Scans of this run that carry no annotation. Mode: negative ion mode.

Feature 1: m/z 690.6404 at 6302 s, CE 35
Ion m/z      Rel. Int. %
647.364      65
644.827      28
644.187      100
631.233      21
629.129      75
618.055      40

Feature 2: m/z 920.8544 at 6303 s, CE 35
Ion m/z      Rel. Int. %
910.706      28
905.556      12
902.529      35
897.961      100
875.655      58
874.662      9
873.540      11
847.610      27
813.014      18
788.976      10
778.280      53
774.620      86
769.696      38
757.605      36
754.955      30
641.495      28
636.385      11
487.447      15
432.181      18

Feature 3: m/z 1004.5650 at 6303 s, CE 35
Ion m/z      Rel. Int. %
981.851      25
980.901      60
961.149      100
952.514      21
948.758      51
923.229      31
912.593      14
901.708      21
873.673      18
858.031      95
782.326      16
765.697      14
659.407      41

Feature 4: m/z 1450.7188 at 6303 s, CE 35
Ion m/z      Rel. Int. %
1441.807     29
1403.447     100
1363.938     18
1289.823     21

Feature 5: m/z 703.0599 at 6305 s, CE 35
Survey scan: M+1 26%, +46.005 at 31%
Ion m/z      Rel. Int. %
680.831      4
660.104      2
659.076      21
658.444      4
638.089      3
634.932      14
617.070      100

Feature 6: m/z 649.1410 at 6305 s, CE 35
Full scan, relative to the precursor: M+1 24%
Ion m/z      Rel. Int. %
639.643      7
634.937      14
633.859      3
630.906      13
627.426      7
626.121      21
625.354      13
624.729      3
623.326      3
620.025      4
619.237      3
618.409      7
617.061      75
612.023      6
611.039      3
605.930      8
605.259      100
604.645      24
603.765      10
602.731      56
596.950      4
594.272      7
589.027      10
584.620      3
575.065      15
573.936      4
560.753      6
559.707      3
558.740      6
545.828      4
542.995      5
529.224      9
516.795      8
503.155      7
486.660      6
459.132      4

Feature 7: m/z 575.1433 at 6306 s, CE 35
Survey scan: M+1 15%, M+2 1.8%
Ion m/z      Rel. Int. %
530.970      100
519.267      5
501.069      18
487.076      2
457.183      3

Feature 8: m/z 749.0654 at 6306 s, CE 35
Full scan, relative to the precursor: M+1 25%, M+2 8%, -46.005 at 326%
Ion m/z      Rel. Int. %
733.796      8
730.442      10
726.611      15
725.824      20
725.183      21
720.666      3
718.792      3
718.038      6
716.581      12
712.205      3
710.352      6
706.088      5
705.320      29
704.644      6
703.751      16
702.848      100
701.262      3
697.565      6
693.741      3
689.406      4
688.573      8
684.999      5
683.955      5
675.777      5
674.559      8
668.869      3
667.505      6
664.746      4
663.036      4
662.144      5
659.245      6
658.381      7
617.152      3
615.639      4
602.779      5
554.810      3

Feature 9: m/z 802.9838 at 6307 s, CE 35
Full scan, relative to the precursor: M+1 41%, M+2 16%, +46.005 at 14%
Ion m/z      Rel. Int. %
774.317      3
758.867      19
756.851      100
716.986      31
716.279      3
712.937      25
712.299      2
682.951      2
670.917      33
653.056      3
641.086      2
626.877      3

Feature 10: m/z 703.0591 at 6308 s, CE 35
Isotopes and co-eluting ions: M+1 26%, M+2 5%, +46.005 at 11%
Ion m/z      Rel. Int. %
660.083      9
659.107      23
658.499      4
635.858      4
634.858      18
618.092      22
617.107      100

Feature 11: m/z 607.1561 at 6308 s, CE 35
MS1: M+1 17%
Ion m/z      Rel. Int. %
585.068      2
578.344      2
565.268      80
564.232      21
563.550      11
562.785      4
560.805      5
547.160      30
546.133      8
545.161      3
475.265      43
474.165      28
473.176      14
456.185      2
445.284      5
444.339      3
443.225      2
313.279      3
312.194      4
311.158      3
271.086      56
270.047      79
269.083      100

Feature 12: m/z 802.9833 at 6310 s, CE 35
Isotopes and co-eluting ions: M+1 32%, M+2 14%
Ion m/z      Rel. Int. %
774.461      2
758.844      18
756.929      100
716.904      36
712.993      24
712.338      2
670.952      34
652.833      3
641.004      3
627.025      2

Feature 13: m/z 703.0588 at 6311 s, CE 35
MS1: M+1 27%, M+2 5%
Ion m/z      Rel. Int. %
660.052      14
659.112      24
658.316      4
635.961      8
634.896      20
618.090      50
617.056      100

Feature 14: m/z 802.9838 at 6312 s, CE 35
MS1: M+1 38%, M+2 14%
Ion m/z      Rel. Int. %
774.594      3
759.035      14
758.342      4
756.889      100
717.061      31
716.357      4
712.935      28
689.002      2
682.911      2
670.972      31
652.997      2
640.989      3
626.823      2
610.939      2

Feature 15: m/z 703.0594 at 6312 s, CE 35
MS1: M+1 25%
Ion m/z      Rel. Int. %
660.105      13
659.110      24
658.286      6
636.011      9
634.920      17
618.124      43
617.119      100

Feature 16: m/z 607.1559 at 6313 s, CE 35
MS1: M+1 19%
Ion m/z      Rel. Int. %
584.860      4
584.020      4
576.771      3
576.039      3
569.414      2
565.199      100
563.909      22
562.774      13
561.664      3
560.710      13
555.705      2
547.049      48
545.305      2
544.322      2
540.768      3
534.978      2
519.614      2
517.822      3
517.199      2
475.238      50
474.100      18
473.119      10
457.120      5
445.328      6
444.152      4
313.129      4
312.234      4
311.137      4
271.122      67
270.070      72
269.061      85

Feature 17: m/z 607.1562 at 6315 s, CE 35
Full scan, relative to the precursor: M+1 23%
Ion m/z      Rel. Int. %
597.768      4
588.824      4
585.221      3
583.986      8
579.959      2
576.107      3
570.227      3
565.118      88
563.848      30
562.921      13
561.571      5
560.654      9
548.575      3
547.167      33
546.444      7
545.680      3
533.923      3
530.835      4
516.692      2
475.160      49
474.056      12
473.135      9
457.338      2
445.137      8
444.322      3
443.353      3
313.196      4
312.059      2
310.958      3
271.057      62
270.084      68
269.123      100

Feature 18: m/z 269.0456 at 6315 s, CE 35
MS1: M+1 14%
Ion m/z      Rel. Int. %
269.042      100
250.809      7
247.926      1
247.072      2
240.897      7
238.933      1
237.006      1
228.188      1
227.152      5
226.235      5
225.105      44
224.009      6
222.925      1
213.024      2
209.918      1
204.067      2
203.084      2
201.071      9
199.107      3
197.127      9
196.248      6
185.096      2
182.948      6
182.169      2
181.121      8
179.969      2
179.167      1
175.053      1
169.064      3
159.073      3
157.024      2
154.903      2
151.035      8
149.048      11
117.042      3

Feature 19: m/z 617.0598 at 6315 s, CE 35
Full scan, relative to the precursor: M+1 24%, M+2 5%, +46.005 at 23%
Ion m/z      Rel. Int. %
598.991      10
596.963      3
595.565      2
594.480      4
593.528      3
588.851      3
586.692      8
585.068      9
573.756      6
572.738      4
571.437      5
570.581      5
562.036      3
558.738      2
557.037      3
542.759      2
514.890      3
497.023      12
487.089      4
485.068      63
470.360      11
467.035      4
454.857      5
437.168      3
425.004      15
406.968      3
397.130      4
394.987      16
383.044      9
369.111      4
367.028      3
347.036      15
344.896      2
341.096      4
325.045      5
269.049      100

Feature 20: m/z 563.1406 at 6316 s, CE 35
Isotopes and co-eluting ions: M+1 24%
Ion m/z      Rel. Int. %
544.980      3
540.425      3
518.806      4
443.236      4
431.214      19
311.161      3
269.055      100

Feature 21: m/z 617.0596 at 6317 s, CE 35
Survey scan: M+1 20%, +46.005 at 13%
Ion m/z      Rel. Int. %
607.879      4
598.943      15
595.164      3
594.090      4
588.231      4
587.085      6
586.231      5
585.099      13
573.921      4
572.923      11
572.037      4
570.852      5
566.066      2
558.924      3
526.844      4
515.091      2
497.110      9
487.032      3
485.115      74
470.571      8
469.726      4
467.080      5
455.113      4
437.066      3
425.105      16
423.042      3
397.088      5
395.070      15
383.008      13
369.004      3
367.184      2
347.028      25
344.999      3
341.023      4
325.115      2
269.121      100

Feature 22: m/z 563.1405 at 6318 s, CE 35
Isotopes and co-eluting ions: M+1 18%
Ion m/z      Rel. Int. %
540.347      2
518.672      4
443.133      4
431.144      22
413.161      3
311.215      3
269.066      100

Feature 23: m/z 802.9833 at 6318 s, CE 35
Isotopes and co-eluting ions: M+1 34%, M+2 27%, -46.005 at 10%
Ion m/z      Rel. Int. %
789.237      3
785.648      6
781.416      5
780.482      13
775.472      4
774.134      3
772.670      3
765.433      3
762.824      2
760.908      3
759.902      33
759.079      4
757.980      100
757.281      42
751.203      4
742.742      2
737.805      2
729.636      5
717.930      37
716.912      9
714.003      44
713.224      6
712.175      3
689.901      4
685.879      3
683.887      2
672.069      37
670.894      5
654.050      7
640.015      2
627.878      3
612.120      2

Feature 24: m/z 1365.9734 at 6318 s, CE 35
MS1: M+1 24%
Ion m/z      Rel. Int. %
1205.828     100
1173.250     3
1105.843     13

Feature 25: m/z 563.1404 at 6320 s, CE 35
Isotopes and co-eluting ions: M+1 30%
Ion m/z      Rel. Int. %
518.652      4
516.806      2
443.149      3
431.210      22
311.123      3
269.085      100

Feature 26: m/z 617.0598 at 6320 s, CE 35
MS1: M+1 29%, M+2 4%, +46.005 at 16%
Ion m/z      Rel. Int. %
607.334      3
599.003      14
597.236      3
594.976      4
593.719      7
587.437      5
586.723      6
585.121      9
573.901      5
572.769      5
572.169      5
570.853      6
568.559      3
563.943      2
559.055      2
556.982      3
551.352      2
542.903      3
526.988      3
515.075      4
497.001      11
487.069      4
485.020      61
470.031      9
467.042      8
455.051      4
425.037      15
409.023      2
397.210      5
395.038      14
383.011      11
369.035      3
367.126      2
347.147      20
341.089      3
269.123      100

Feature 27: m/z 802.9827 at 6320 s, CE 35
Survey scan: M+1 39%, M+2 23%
Ion m/z      Rel. Int. %
785.505      5
781.428      8
780.508      11
776.538      4
775.777      6
775.098      5
771.437      3
767.404      3
760.985      3
760.113      22
759.273      9
757.944      100
757.158      16
756.049      3
751.056      2
745.448      6
743.770      5
741.852      3
730.599      6
729.855      3
719.002      2
717.976      28
717.370      6
716.005      8
714.692      2
713.736      31
684.151      3
672.023      36
670.926      7
669.911      2
655.870      2
653.884      7
642.209      4
641.317      6
605.180      3
556.008      3

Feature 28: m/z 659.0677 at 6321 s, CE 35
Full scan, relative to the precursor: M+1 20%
Ion m/z      Rel. Int. %
643.391      14
640.375      24
638.122      18
637.073      18
636.048      19
635.044      35
629.456      33
628.431      34
622.905      13
620.051      12
617.099      100
615.753      23
614.506      52
613.125      34
612.417      29
611.190      15
598.937      23
596.801      9
593.866      10
586.646      11
572.194      16
570.784      10
569.621      10
568.746      14
545.049      11
527.129      70
491.368      14
469.297      9
455.041      22
425.097      61
396.995      19
395.064      26
383.020      21
367.110      14
341.115      22
269.156      37

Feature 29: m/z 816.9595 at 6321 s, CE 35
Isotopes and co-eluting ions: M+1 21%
Ion m/z      Rel. Int. %
801.146      9
798.980      99
798.255      28
793.708      22
792.767      13
787.556      11
786.690      7
784.030      11
778.896      12
774.169      13
772.765      57
771.692      34
770.686      43
762.493      7
756.964      16
755.645      9
754.578      9
752.936      11
742.608      14
734.254      7
730.770      45
728.890      18
727.563      6
726.218      11
725.088      8
715.805      11
714.936      7
712.951      100
698.933      10
684.785      10
673.010      12
670.570      9
668.839      7
666.962      26
654.832      13
627.068      13

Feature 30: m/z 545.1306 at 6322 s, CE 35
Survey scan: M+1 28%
Ion m/z      Rel. Int. %
536.054      13
526.690      21
523.514      44
521.012      17
517.764      18
515.862      13
514.968      35
513.734      20
510.116      8
508.990      17
507.951      11
506.766      10
505.786      9
503.610      27
501.805      26
500.753      60
499.470      17
498.748      21
488.068      10
484.804      8
482.319      26
476.685      10
473.809      9
472.805      8
456.435      12
455.333      33
445.161      13
418.714      8
413.117      44
399.393      16
332.319      11
308.104      8
270.051      9
269.144      100
267.931      8
208.250      8

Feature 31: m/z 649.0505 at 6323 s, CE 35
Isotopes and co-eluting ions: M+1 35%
Ion m/z      Rel. Int. %
635.426      13
632.393      42
627.246      78
626.364      78
623.872      19
622.521      49
621.884      21
621.098      10
618.390      82
617.673      41
612.945      9
612.306      44
610.396      34
606.185      54
604.883      100
602.917      19
600.768      31
600.135      15
589.707      58
587.656      9
578.846      13
577.765      22
574.798      59
572.783      59
560.387      15
559.164      14
557.596      29
555.368      11
532.045      24
529.076      54
518.307      26
517.125      10
496.389      46
461.162      40
438.994      51
357.039      9

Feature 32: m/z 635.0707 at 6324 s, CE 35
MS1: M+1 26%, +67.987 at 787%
Ion m/z      Rel. Int. %
622.373      77
619.244      45
617.691      12
616.758      88
611.724      29
606.122      100
605.305      29
597.113      31
595.563      20
594.451      7
591.740      17
590.571      51
582.023      13
579.523      24
565.694      29
564.695      8
563.759      12
560.542      28
545.465      32
544.393      35
485.369      57
480.674      14
415.320      13
329.354      12
315.181      9

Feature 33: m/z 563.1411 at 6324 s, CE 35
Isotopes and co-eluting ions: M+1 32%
Ion m/z      Rel. Int. %
554.581      85
546.540      47
545.680      100
536.585      83
533.108      23
526.813      32
520.016      60
517.883      59
514.019      17
496.734      88
494.723      36
475.892      41
270.259      25

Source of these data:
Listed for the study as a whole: Petroselinum crispum, blank sample
Acquired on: LTQ-FT (Thermo Fisher Scientific)
Sample: cultivar: Paramount; tissue: shoot; treatment: greenhouse grown, 15N labeled; organism: Petroselinum crispum
Title: LC-MS analysis of parsley
Accession: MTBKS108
